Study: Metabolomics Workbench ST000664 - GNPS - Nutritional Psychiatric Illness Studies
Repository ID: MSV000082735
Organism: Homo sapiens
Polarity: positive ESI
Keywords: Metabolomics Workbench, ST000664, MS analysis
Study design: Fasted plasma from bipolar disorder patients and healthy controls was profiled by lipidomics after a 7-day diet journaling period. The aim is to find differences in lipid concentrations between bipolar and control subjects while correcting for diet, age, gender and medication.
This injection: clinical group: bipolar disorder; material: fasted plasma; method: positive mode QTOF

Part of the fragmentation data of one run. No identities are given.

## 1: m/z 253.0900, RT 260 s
59.063 42
88.938 3
114.951 2
116.968 57
134.979 6
195.036 100
253.089 14

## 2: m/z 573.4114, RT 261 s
59.064 17
133.061 5
161.142 3
177.123 3
195.035 10
453.269 3
513.295 6
513.310 13
538.400 10
573.411 100

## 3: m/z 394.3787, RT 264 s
59.063 100
133.085 6
149.025 9
150.028 8
195.123 33
232.983 10
293.006 11
311.020 7
377.259 11
377.328 35

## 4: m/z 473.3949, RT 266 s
59.062 96
116.968 5
195.035 25
237.084 9
279.093 12
456.283 4
473.395 100

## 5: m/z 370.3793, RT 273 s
59.062 100
227.126 9
312.323 28
325.330 19
335.289 10
338.351 10
352.331 6
353.272 16
353.307 10
353.341 12

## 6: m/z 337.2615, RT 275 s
59.061 11
143.122 19
201.050 11
216.948 27
279.077 27
279.098 100

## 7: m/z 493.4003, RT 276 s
59.063 59
159.078 13
223.053 63
252.050 8
420.232 9
433.020 9
437.132 7
440.287 11
475.275 8
493.405 100

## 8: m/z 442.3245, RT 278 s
104.993 24
217.930 3
360.324 100
425.306 5
442.325 22

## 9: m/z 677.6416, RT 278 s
303.306 3
304.310 6
305.312 3
321.316 6
322.320 13
323.323 7
338.343 55
339.346 100
340.350 54

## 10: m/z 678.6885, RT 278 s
304.309 7
321.316 4
322.319 11
323.322 9
338.342 38
339.346 100
340.349 98
341.094 6
341.352 38
678.687 90

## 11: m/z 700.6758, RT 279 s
344.357 2
360.325 35
361.294 3
361.328 100
362.331 88
363.082 3
363.335 33
700.668 22

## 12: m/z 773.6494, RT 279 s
376.291 10
394.294 3
419.322 3
435.355 4
436.311 100
454.319 4
773.642 50

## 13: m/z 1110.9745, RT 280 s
360.324 3
436.309 67
454.321 3
773.643 100
1110.973 55

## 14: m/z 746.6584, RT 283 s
360.324 44
409.329 100
746.660 15

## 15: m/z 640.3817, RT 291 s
280.119 3
336.181 4
454.127 5
455.130 6
510.189 13
511.192 25
566.251 6
567.255 24
622.313 5
623.315 100

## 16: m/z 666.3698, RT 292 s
335.176 2
433.152 3
453.120 3
509.186 10
565.247 8
621.311 97
666.368 100

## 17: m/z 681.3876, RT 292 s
59.063 14
60.066 2
223.053 3
279.114 3
335.180 4
453.125 5
509.182 30
565.248 18
621.310 100
622.318 6

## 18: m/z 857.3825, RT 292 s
116.968 2
195.034 18
237.083 100
643.289 5
857.386 57

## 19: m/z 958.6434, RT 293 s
335.177 2
509.184 8
565.247 11
621.310 100
958.644 47

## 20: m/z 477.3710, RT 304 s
59.063 73
195.035 4
417.172 4
441.374 3
442.318 4
445.371 6
459.387 3
460.278 3
460.299 3
477.372 100

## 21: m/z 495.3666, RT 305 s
125.060 6
153.054 12
157.047 2
169.047 3
293.230 1
363.333 2
413.277 3
419.353 69
495.361 100

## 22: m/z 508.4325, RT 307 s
59.064 4
195.036 7
323.103 6
333.261 3
379.170 6
435.223 4
450.420 6
463.370 13
491.293 20
508.437 100

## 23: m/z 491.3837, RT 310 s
59.063 61
100.110 3
117.036 3
195.042 2
297.135 3
359.235 2
431.311 2
435.240 2
456.360 55
491.385 100

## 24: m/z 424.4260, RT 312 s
59.063 100
149.023 3
239.147 11
366.373 3
407.336 9
424.425 95

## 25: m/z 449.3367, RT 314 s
59.062 100
116.969 3
116.978 3
195.040 8
196.036 4
197.036 7
254.097 5
255.017 8
255.092 15
431.405 10

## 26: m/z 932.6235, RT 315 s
259.170 100
637.411 5
785.466 4
803.465 14
841.526 10
859.532 33
872.457 3
897.591 38
915.595 94
932.623 97

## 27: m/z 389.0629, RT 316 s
116.968 26
134.979 3
152.988 2
195.037 100
371.057 17
389.067 6

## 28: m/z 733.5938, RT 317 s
184.073 34
675.543 100
733.586 30

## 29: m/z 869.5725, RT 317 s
184.072 19
675.540 100
697.517 3
869.572 23

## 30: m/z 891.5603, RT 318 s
514.461 6
638.455 17
697.525 100
891.563 17
